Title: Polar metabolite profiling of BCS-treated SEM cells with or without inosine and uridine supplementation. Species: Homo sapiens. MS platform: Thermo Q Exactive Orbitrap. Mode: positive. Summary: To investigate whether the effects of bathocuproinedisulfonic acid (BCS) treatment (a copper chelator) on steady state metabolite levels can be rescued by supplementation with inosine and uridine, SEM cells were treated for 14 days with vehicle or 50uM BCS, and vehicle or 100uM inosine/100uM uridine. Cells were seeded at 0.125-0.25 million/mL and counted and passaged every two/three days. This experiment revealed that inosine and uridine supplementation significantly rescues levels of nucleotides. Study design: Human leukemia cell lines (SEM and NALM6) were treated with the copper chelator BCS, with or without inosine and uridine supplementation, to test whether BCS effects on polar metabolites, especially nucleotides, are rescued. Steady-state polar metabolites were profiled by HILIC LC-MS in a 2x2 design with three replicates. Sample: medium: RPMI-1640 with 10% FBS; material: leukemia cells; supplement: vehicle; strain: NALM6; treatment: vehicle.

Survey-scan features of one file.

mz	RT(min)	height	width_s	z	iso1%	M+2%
147.076	8.06	1.8e8	20	1	0	1
90.055	8.06	1.2e7	7	-	-	-
84.044	8.06	1.1e7	18	-	-	-
148.080	8.06	1.0e7	18	1	2	-
148.073	8.06	1.5e6	16	-	-	-
773.075	8.08	1.4e6	20	-	-	-
110.027	8.10	1.9e7	14	1	2	5
148.060	8.10	1.0e7	7	-	-	-
92.016	8.10	1.5e6	11	-	-	-
130.054	8.10	1.0e6	15	-	-	-
130.011	8.10	1.0e6	9	-	-	-
126.022	8.12	1.5e8	8	1	0	5
90.055	8.12	2.1e7	6	-	-	-
251.036	8.12	1.0e7	13	1	4	9
127.025	8.12	3.2e6	15	-	-	-
501.066	8.12	2.2e6	14	-	-	-
376.051	8.12	1.6e6	11	-	-	-
127.021	8.12	1.2e6	16	-	-	-
102.055	8.13	2.8e6	15	-	-	-
266.087	8.13	1.1e6	21	-	-	-
167.048	8.15	2.9e6	10	1	5	-
144.982	8.15	1.7e6	28	-	-	-
626.079	8.15	1.3e6	14	1	21	30
108.011	8.15	1.3e6	11	-	-	-
148.004	8.17	1.7e6	26	-	-	-
90.055	8.19	2.5e7	16	1	3	-
129.018	8.25	3.9e6	13	1	7	-
378.083	8.25	3.7e6	23	-	-	-
104.071	8.25	2.4e6	9	1	6	-
276.071	8.25	1.8e6	20	-	-	-
361.056	8.27	9.8e6	21	1	15	-
360.060	8.27	2.5e6	21	-	-	-
377.086	8.27	1.1e6	23	-	-	-
333.086	8.29	1.7e7	23	1	11	4
233.076	8.29	9.5e6	18	1	9	-
177.039	8.31	2.7e7	20	1	7	1
141.018	8.31	7.1e6	18	1	7	-
336.089	8.31	5.0e6	23	-	-	-
199.021	8.31	4.2e6	16	1	7	-
95.013	8.31	2.9e6	18	1	6	-
194.066	8.31	2.9e6	20	-	-	-
368.081	8.31	2.7e6	15	1	11	-
191.066	8.31	2.0e6	20	-	-	-
210.061	8.31	1.8e6	20	1	7	-
394.078	8.31	1.6e6	14	1	17	-
383.038	8.33	5.8e6	15	1	14	3
232.042	8.33	1.6e6	20	-	-	-
263.087	8.34	5.6e6	9	1	10	-
104.070	8.34	3.0e6	11	-	-	-
382.042	8.34	1.3e6	14	-	-	-
393.102	8.36	1.1e6	18	-	-	-
133.061	8.38	7.9e7	11	1	4	1
84.044	8.38	1.2e7	9	-	-	-
87.055	8.38	6.9e6	10	1	4	-
294.081	8.38	1.2e6	18	-	-	-
493.110	8.38	1.0e6	10	1	29	-
88.039	8.38	1.0e6	9	-	-	-
116.034	8.40	3.2e6	14	1	7	-
84.044	8.44	3.2e7	14	1	5	-
184.007	8.44	1.9e6	7	-	-	-
219.097	8.44	1.4e6	15	-	-	-
156.042	8.44	1.4e6	14	-	-	-
184.137	8.44	1.0e6	6	-	-	-
184.082	8.46	2.9e6	18	-	-	-
148.065	8.46	2.4e6	7	-	-	-
148.012	8.46	2.0e6	6	-	-	-
98.984	8.46	1.1e6	7	-	-	-
130.010	8.46	9.8e5	7	-	-	-
154.074	8.48	1.3e7	7	-	-	-
136.064	8.48	3.5e6	7	-	-	-
148.060	8.50	4.8e8	11	1	6	1
184.073	8.50	4.6e8	32	1	5	1
130.050	8.50	2.3e8	14	1	5	-
102.055	8.50	2.8e7	13	1	5	-
131.034	8.50	2.2e6	13	-	-	-
149.058	8.50	1.7e6	14	-	-	-
367.138	8.52	6.4e6	8	1	12	-
206.055	8.52	2.5e6	14	-	-	-
508.110	8.52	1.8e6	14	-	-	-
185.071	8.52	1.7e6	31	-	-	-
106.050	8.55	3.8e6	5	-	-	-
118.061	8.55	2.0e6	21	-	-	-
184.141	8.55	1.6e6	8	-	-	-
216.063	8.57	1.4e7	13	-	-	-
76.039	8.57	3.8e6	15	-	-	-
184.066	8.57	3.2e6	30	-	-	-
125.000	8.57	2.5e6	17	-	-	-
148.109	8.57	1.6e6	7	-	-	-
184.008	8.57	1.6e6	10	-	-	-
198.053	8.57	1.3e6	11	-	-	-
149.064	8.59	1.5e7	7	-	-	-
427.099	8.59	1.2e6	15	-	-	-
399.144	8.63	5.5e6	22	-	-	-
184.062	8.63	1.5e6	28	-	-	-
688.134	8.65	1.7e6	14	1	28	-
84.044	8.67	8.8e6	5	-	-	-
132.077	8.67	8.1e6	14	-	-	-
124.087	8.67	5.1e6	5	1	7	-
110.057	8.67	2.3e6	15	-	-	-
184.138	8.67	1.1e6	17	-	-	-
184.083	8.69	2.3e6	7	-	-	-
400.148	8.71	1.0e6	22	-	-	-
505.069	8.73	7.0e7	16	1	21	8
508.073	8.73	2.1e7	15	1	18	9
84.044	8.73	6.5e6	5	-	-	-
176.103	8.73	3.4e6	15	1	5	-
159.076	8.73	3.1e6	16	1	9	-
306.075	8.73	2.7e6	15	1	11	-
180.087	8.73	1.9e6	28	1	8	-
527.051	8.73	1.6e6	17	-	-	-
263.087	8.75	7.4e6	16	1	10	-
162.076	8.75	5.8e6	25	1	9	-
134.045	8.75	5.4e6	18	1	5	-
132.065	8.75	3.9e6	20	-	-	-
98.984	8.75	1.0e6	16	-	-	-
139.055	8.78	2.4e6	20	-	-	-
88.039	8.78	1.0e6	24	-	-	-
184.141	8.80	1.1e6	13	-	-	-
477.081	8.80	1.0e6	23	1	20	-
102.055	8.82	5.0e6	7	-	-	-
173.021	8.82	2.3e6	15	-	-	-
419.081	8.86	2.0e6	17	1	19	-
410.073	8.86	1.9e6	28	-	-	-
437.092	8.86	1.2e6	32	1	19	-
459.074	8.88	1.3e6	15	1	25	-
262.050	8.94	4.8e6	38	1	5	-
250.092	8.94	1.7e6	21	-	-	-
245.113	8.98	3.0e6	17	1	10	-
205.082	9.00	1.0e6	14	-	-	-
428.036	9.03	3.0e6	26	-	-	-
130.159	9.03	2.4e6	21	-	-	-
315.058	9.03	1.2e6	15	-	-	-
630.069	9.07	1.2e6	18	1	24	-
102.055	9.09	3.1e6	8	-	-	-
296.064	9.09	9.9e5	23	-	-	-
608.089	9.11	7.9e6	16	1	22	7
204.087	9.13	5.2e6	16	1	8	-
130.159	9.15	2.7e6	161	-	-	-
138.055	9.15	2.4e6	16	1	8	-
184.066	9.15	1.3e6	29	-	-	-
144.065	9.15	1.1e6	22	-	-	-
166.071	9.19	3.9e7	20	1	6	1
255.064	9.21	1.1e6	13	-	-	-
165.087	9.23	3.2e6	5	-	-	-
191.066	9.23	1.5e6	20	-	-	-
360.113	9.24	2.2e6	24	1	14	-
293.097	9.28	1.9e7	16	1	10	2
365.068	9.28	3.1e6	24	1	13	-
338.341	9.28	2.6e6	191	1	23	-
224.076	9.28	2.2e6	35	-	-	-
137.046	9.28	1.2e6	12	-	-	-
210.061	9.30	1.3e7	20	-	-	-
233.027	9.30	7.9e6	17	1	7	-
174.040	9.30	4.4e6	25	1	6	-
349.054	9.32	1.9e6	13	1	11	-
192.050	9.34	1.3e7	20	1	7	1
118.086	9.34	7.0e6	247	-	-	-
165.087	9.34	5.9e6	5	-	-	-
102.055	9.34	4.4e6	38	-	-	-
231.097	9.34	3.6e6	15	1	10	-
120.065	9.34	3.1e6	32	-	-	-
132.077	9.34	3.0e6	5	-	-	-
278.086	9.34	2.9e6	5	1	10	-
402.087	9.34	2.8e6	5	-	-	-
321.092	9.34	2.7e6	5	-	-	-
275.087	9.34	2.6e6	21	1	14	-
319.076	9.34	2.2e6	5	1	9	-
322.076	9.34	1.6e6	5	-	-	-
324.092	9.34	1.5e6	12	1	10	-
384.076	9.34	1.4e6	5	-	-	-
296.097	9.34	1.3e6	28	-	-	-
112.039	9.34	1.3e6	60	-	-	-
407.042	9.34	1.3e6	5	-	-	-
232.081	9.34	1.3e6	23	-	-	-
428.083	9.34	1.2e6	16	-	-	-
239.066	9.34	1.1e6	5	-	-	-
446.094	9.34	1.1e6	5	-	-	-
249.108	9.34	1.1e6	3	-	-	-
277.102	9.34	1.1e6	3	-	-	-
365.082	9.34	1.1e6	8	-	-	-
131.034	9.36	1.3e6	20	-	-	-
211.064	9.36	9.7e5	17	-	-	-
248.076	9.38	2.8e6	14	1	10	-
228.071	9.38	1.0e6	15	-	-	-
231.011	9.44	6.8e6	14	-	-	-
230.066	9.44	2.0e6	38	1	11	-
226.056	9.44	1.5e6	12	-	-	-
226.180	9.44	1.5e6	307	-	-	-
358.097	9.46	1.1e6	37	-	-	-
363.053	9.48	1.4e6	39	1	14	-
263.123	9.49	2.8e6	15	1	11	-
104.107	9.57	1.8e6	32	-	-	-
165.087	9.59	5.9e6	5	-	-	-
335.073	9.61	2.9e6	13	1	10	-
234.108	9.73	1.4e6	28	-	-	-
232.043	9.78	1.1e6	47	-	-	-
203.053	9.82	1.1e6	13	-	-	-
347.058	9.92	2.0e6	23	-	-	-
261.071	9.92	1.2e6	16	1	9	-
342.103	10.00	2.2e6	17	1	12	-
136.062	10.04	1.7e6	9	-	-	-
231.011	10.08	6.3e6	52	1	7	2
165.087	10.09	6.3e6	5	-	-	-
278.087	10.09	4.2e6	5	1	9	-
321.092	10.09	3.5e6	5	1	14	-
405.009	10.09	2.7e6	16	1	10	-
231.097	10.09	2.5e6	5	-	-	-
257.077	10.09	2.2e6	5	-	-	-
239.066	10.09	2.0e6	5	-	-	-
319.077	10.09	1.9e6	8	-	-	-
296.097	10.09	1.8e6	5	-	-	-
584.089	10.09	1.8e6	14	1	16	5
275.087	10.09	1.7e6	5	-	-	-
303.082	10.09	1.6e6	5	-	-	-
277.103	10.09	1.5e6	6	-	-	-
322.077	10.09	1.4e6	5	-	-	-
232.081	10.09	1.3e6	5	-	-	-
365.082	10.09	1.2e6	42	-	-	-
304.066	10.09	1.1e6	14	1	12	-
249.108	10.09	1.1e6	6	-	-	-
422.036	10.09	9.8e5	16	1	13	-
226.056	10.11	7.7e6	26	1	6	2
737.994	10.19	3.7e6	17	1	33	23
508.003	10.23	2.4e7	19	1	12	3
529.972	10.23	6.8e6	17	1	26	15
136.062	10.23	3.6e6	23	1	5	-
570.999	10.23	3.3e6	17	1	26	16
291.130	10.23	2.3e6	13	1	11	-
212.095	10.25	1.1e7	216	-	-	-
382.078	10.31	2.8e6	23	1	13	-
321.092	10.33	1.2e6	5	-	-	-
134.045	10.37	1.6e6	14	-	-	-
177.051	10.37	1.5e6	12	1	6	-
362.119	10.42	2.9e6	15	1	16	3
375.114	10.44	2.6e6	14	1	14	3
360.113	10.50	1.2e6	15	1	11	-
365.069	10.52	1.1e6	14	-	-	-
277.103	10.54	1.2e6	15	1	12	-
242.642	10.56	2.9e6	19	-	-	-
442.063	10.60	1.5e6	51	1	16	-
165.088	10.81	4.5e6	29	-	-	-
231.097	10.81	1.2e6	6	-	-	-
278.087	10.81	1.1e6	5	-	-	-
321.092	10.81	1.0e6	5	-	-	-
344.108	10.87	1.4e6	16	1	15	-
247.056	11.01	1.3e6	18	1	10	-
366.066	11.03	1.2e6	18	1	13	-
156.077	11.07	2.6e6	92	-	-	-
262.050	11.07	1.7e6	58	-	-	-
428.084	11.21	2.2e6	20	1	15	-
263.087	11.21	1.8e6	13	1	11	-
410.073	11.21	1.0e6	24	1	14	-
201.039	11.28	1.7e6	16	1	9	-
484.975	11.38	4.9e6	17	1	10	-
502.002	11.38	3.4e6	17	1	11	4
506.944	11.38	2.0e6	17	1	22	17
215.016	11.40	2.6e6	18	1	7	-
547.972	11.40	1.7e6	17	1	25	15
384.077	11.40	1.4e6	16	1	14	4
307.077	11.40	1.1e6	14	1	11	-
166.071	11.58	2.5e6	5	-	-	-
278.087	11.58	1.4e6	5	-	-	-
258.110	11.58	1.3e6	5	-	-	-
361.039	11.74	1.4e6	19	1	14	-
483.991	11.76	2.3e6	20	1	12	4
400.088	11.80	1.2e6	15	1	12	-
306.093	11.81	1.8e6	13	1	11	3
402.087	11.93	1.2e6	17	1	14	4
156.077	12.13	3.2e6	12	-	-	-
156.077	12.25	3.3e6	8	-	-	-
133.097	12.27	1.2e6	23	1	6	-
523.998	12.45	2.1e6	21	1	11	3
156.077	12.54	3.0e6	7	-	-	-
366.066	12.68	1.6e6	17	1	14	4
156.077	12.70	3.2e6	10	-	-	-
156.077	12.82	3.5e6	10	1	7	-
246.181	13.08	1.3e6	21	1	12	-
665.128	13.10	1.0e7	12	1	25	6
380.129	13.10	1.3e6	13	1	14	-
276.071	13.10	1.1e6	13	1	12	-
322.076	13.12	3.5e7	13	1	13	2
344.058	13.12	2.6e7	15	1	12	3
360.032	13.12	4.0e6	17	-	-	-
304.066	13.12	3.9e6	13	1	13	2
286.055	13.12	1.0e6	13	1	13	-
165.088	13.32	6.0e6	144	-	-	-
156.077	13.38	3.5e6	26	-	-	-
155.127	13.40	5.0e6	19	-	-	-
137.103	13.44	2.8e6	22	-	-	-
175.119	13.94	8.4e7	29	1	7	-
176.116	13.98	1.2e6	29	1	6	-
185.127	14.06	3.0e7	30	1	0	-
184.124	14.06	1.2e6	30	-	-	-
118.086	14.15	7.2e6	69	-	-	-
156.077	14.69	2.4e6	43	-	-	-
175.119	15.04	5.0e6	6	-	-	-
156.077	15.26	2.1e6	17	-	-	-
175.119	15.40	3.3e6	14	-	-	-
156.077	15.42	2.1e6	11	-	-	-
175.119	15.70	2.6e6	11	-	-	-
156.077	15.70	1.7e6	59	-	-	-
175.119	16.40	1.7e6	25	-	-	-
165.087	16.79	2.6e6	41	1	4	-
128.953	17.15	1.9e6	17	-	-	-
